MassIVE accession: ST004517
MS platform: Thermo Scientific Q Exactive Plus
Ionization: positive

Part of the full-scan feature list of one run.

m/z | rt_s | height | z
672.4506 | 828 | 2.2e6 | 1
672.4865 | 828 | 1.7e6 | -
279.2311 | 828 | 1.4e6 | -
298.2733 | 828 | 9.4e5 | -
506.3592 | 828 | 6.5e5 | 2
563.3538 | 828 | 5.2e5 | -
297.2417 | 829 | 3.4e6 | 1
434.3206 | 829 | 3.2e6 | 2
336.2734 | 829 | 2.1e6 | -
341.2288 | 829 | 1.6e6 | -
319.2470 | 829 | 8.1e5 | -
385.2549 | 829 | 2.3e6 | -
329.2677 | 829 | 2.1e6 | -
233.2257 | 829 | 1.9e6 | -
251.2363 | 829 | 1.8e6 | -
526.4297 | 829 | 1.4e6 | -
628.4608 | 830 | 3.8e6 | 1
806.5803 | 830 | 2.7e6 | 1
344.2785 | 830 | 2.1e6 | -
412.3070 | 830 | 1.1e6 | 2
644.4563 | 830 | 8.8e5 | -
363.2729 | 830 | 8.4e5 | -
403.7941 | 830 | 8.1e5 | -
414.7853 | 830 | 5.8e5 | -
484.3461 | 830 | 4.8e5 | 2
704.4952 | 830 | 4.4e5 | 2
482.4032 | 831 | 4.3e6 | 1
760.5388 | 831 | 4.2e6 | 1
512.3773 | 831 | 3.0e6 | 1
326.1955 | 831 | 2.2e6 | -
556.4037 | 831 | 1.8e6 | 1
429.2811 | 831 | 1.3e6 | -
303.1798 | 831 | 1.3e6 | -
600.4295 | 831 | 1.2e6 | -
89.0583 | 831 | 1.2e6 | -
441.3292 | 831 | 7.4e5 | 2
473.3064 | 831 | 7.0e5 | -
767.5096 | 831 | 6.9e5 | -
89.0598 | 832 | 8.5e5 | -
660.4691 | 832 | 7.5e5 | 2
682.4822 | 832 | 6.7e5 | 2
765.4945 | 832 | 5.5e5 | -
438.3774 | 832 | 3.3e6 | 1
723.4845 | 832 | 8.4e5 | -
165.0905 | 832 | 6.6e5 | -
424.3622 | 832 | 6.1e5 | -
676.4249 | 832 | 5.8e5 | -
433.3308 | 832 | 5.4e5 | -
499.3379 | 832 | 5.4e5 | -
431.2755 | 832 | 5.1e5 | -
102.5850 | 832 | 4.8e5 | -
394.3513 | 833 | 1.9e6 | 1
424.8177 | 833 | 1.3e6 | 2
638.4566 | 833 | 7.9e5 | 2
545.3647 | 833 | 7.0e5 | -
435.8087 | 833 | 5.4e5 | 2
99.0134 | 833 | 5.0e5 | -
679.4581 | 834 | 1.9e6 | 1
588.3720 | 834 | 1.6e6 | -
529.3800 | 834 | 1.3e6 | 2
501.3382 | 835 | 3.8e6 | -
349.2728 | 835 | 3.8e6 | 1
327.2497 | 835 | 3.8e6 | -
848.6279 | 835 | 2.9e6 | 1
295.2626 | 835 | 1.5e6 | -
613.4505 | 835 | 1.5e6 | -
165.1117 | 835 | 9.8e5 | -
587.4993 | 835 | 8.2e5 | -
350.3257 | 835 | 6.6e5 | -
853.5831 | 835 | 6.3e5 | -
97.4245 | 835 | 6.1e5 | -
414.3572 | 835 | 5.8e5 | -
289.2728 | 835 | 5.6e5 | -
645.4599 | 835 | 5.0e5 | -
318.2997 | 835 | 4.9e5 | -
616.9456 | 835 | 4.5e5 | 2
199.1687 | 836 | 3.9e6 | -
655.4576 | 836 | 3.4e6 | 1
227.2000 | 836 | 3.3e6 | 1
185.1531 | 836 | 3.0e6 | -
569.4244 | 836 | 2.7e6 | -
153.1270 | 836 | 2.5e6 | -
167.1427 | 836 | 2.4e6 | -
171.1375 | 836 | 2.3e6 | -
195.1738 | 836 | 2.3e6 | -
181.1583 | 836 | 2.3e6 | -
209.1895 | 836 | 1.9e6 | -
149.1321 | 836 | 1.9e6 | -
544.3465 | 836 | 1.9e6 | -
253.2521 | 836 | 1.8e6 | -
241.2157 | 836 | 1.8e6 | -
95.0852 | 836 | 1.7e6 | -
163.1477 | 836 | 1.7e6 | -
139.1113 | 836 | 1.7e6 | -
686.4669 | 836 | 1.7e6 | 1
177.1633 | 836 | 1.6e6 | -
157.1220 | 836 | 1.5e6 | -
109.1008 | 836 | 1.3e6 | -
507.3673 | 836 | 1.3e6 | 2
135.1164 | 836 | 1.3e6 | -
143.1063 | 836 | 1.2e6 | -
97.0644 | 836 | 1.0e6 | -
199.2051 | 836 | 1.0e6 | -
129.0906 | 836 | 1.0e6 | -
235.2414 | 836 | 9.6e5 | -
81.0698 | 836 | 9.2e5 | -
301.2733 | 836 | 8.8e5 | -
223.2052 | 836 | 8.8e5 | -
191.1790 | 836 | 8.7e5 | -
125.0957 | 836 | 8.7e5 | -
121.1008 | 836 | 8.2e5 | -
111.0800 | 836 | 7.9e5 | -
565.5173 | 836 | 7.6e5 | -
118.0647 | 836 | 7.3e5 | -
123.1164 | 836 | 7.1e5 | -
107.0852 | 836 | 6.3e5 | -
91.0539 | 836 | 6.2e5 | -
115.0749 | 836 | 6.1e5 | -
93.0696 | 836 | 6.0e5 | -
525.3983 | 836 | 3.7e6 | 1
396.2186 | 836 | 1.9e6 | 1
758.5235 | 836 | 9.8e5 | 1
700.4450 | 836 | 5.8e5 | 1
427.3196 | 836 | 4.9e5 | -
457.3124 | 837 | 3.7e6 | 1
485.3547 | 837 | 3.6e6 | 2
732.5449 | 837 | 2.4e6 | 1
500.3208 | 837 | 2.2e6 | 1
261.2420 | 837 | 9.5e5 | -
505.2761 | 837 | 9.0e5 | -
616.4428 | 837 | 8.1e5 | -
758.4877 | 837 | 4.4e5 | -
431.3148 | 838 | 4.2e6 | 1
556.4047 | 838 | 2.3e6 | -
526.4302 | 838 | 1.6e6 | -
454.8280 | 838 | 1.3e6 | 2
594.4307 | 838 | 9.6e5 | 2
519.3284 | 838 | 6.2e5 | -
338.3409 | 838 | 5.2e5 | -
97.4235 | 838 | 5.2e5 | -
764.4795 | 838 | 5.1e5 | -
623.4328 | 838 | 4.8e5 | 2
909.6523 | 838 | 4.7e5 | -
413.2864 | 839 | 3.3e6 | 1
482.4034 | 839 | 2.2e6 | 1
85.1000 | 839 | 1.4e6 | -
394.3517 | 839 | 1.2e6 | -
85.1014 | 839 | 1.2e6 | -
391.3042 | 839 | 9.8e5 | -
465.8194 | 839 | 8.7e5 | -
436.3622 | 839 | 7.1e5 | -
89.0598 | 839 | 5.9e5 | -
438.3779 | 840 | 2.8e6 | 1
432.8146 | 840 | 1.5e6 | -
774.5552 | 840 | 1.4e6 | 1
165.1118 | 840 | 1.4e6 | -
348.2890 | 840 | 1.3e6 | -
443.8063 | 840 | 1.2e6 | -
572.4171 | 840 | 1.2e6 | 2
720.4512 | 840 | 8.5e5 | -
205.1947 | 840 | 8.1e5 | -
601.4196 | 840 | 5.0e5 | 2
832.5602 | 840 | 4.7e5 | -
512.3778 | 840 | 3.7e6 | 1
864.6230 | 840 | 2.4e6 | 1
456.2945 | 840 | 1.5e6 | -
550.4038 | 840 | 1.3e6 | 2
846.6123 | 840 | 7.8e5 | 1
649.4478 | 840 | 6.4e5 | -
746.5237 | 840 | 4.3e5 | 1
233.2260 | 841 | 3.6e6 | -
251.2365 | 841 | 3.0e6 | 1
293.2469 | 841 | 2.8e6 | 1
419.3154 | 841 | 2.6e6 | 2
351.2498 | 841 | 1.6e6 | 1
369.2603 | 841 | 1.5e6 | -
212.6104 | 841 | 1.2e6 | 2
528.3907 | 841 | 1.1e6 | 2
356.2275 | 841 | 8.3e5 | 2
283.2238 | 841 | 6.0e5 | -
137.1321 | 841 | 5.9e5 | -
579.4067 | 841 | 5.3e5 | 2
702.4976 | 841 | 4.4e5 | -
520.3576 | 841 | 4.4e5 | -
410.8023 | 842 | 1.3e6 | 2
421.7932 | 842 | 1.2e6 | -
228.2318 | 842 | 8.7e5 | -
730.4928 | 843 | 1.9e6 | 1
632.3987 | 843 | 1.6e6 | 1
781.5263 | 843 | 1.1e6 | -
388.7891 | 843 | 8.1e5 | -
658.4719 | 843 | 7.5e5 | 1
86.2845 | 843 | 5.4e5 | -
557.3946 | 843 | 4.9e5 | 2
462.3337 | 843 | 4.3e5 | -
281.2469 | 843 | 2.3e6 | -
320.2789 | 843 | 2.2e6 | -
316.2840 | 843 | 1.5e6 | -
263.2365 | 843 | 1.1e6 | -
564.2940 | 843 | 9.8e5 | -
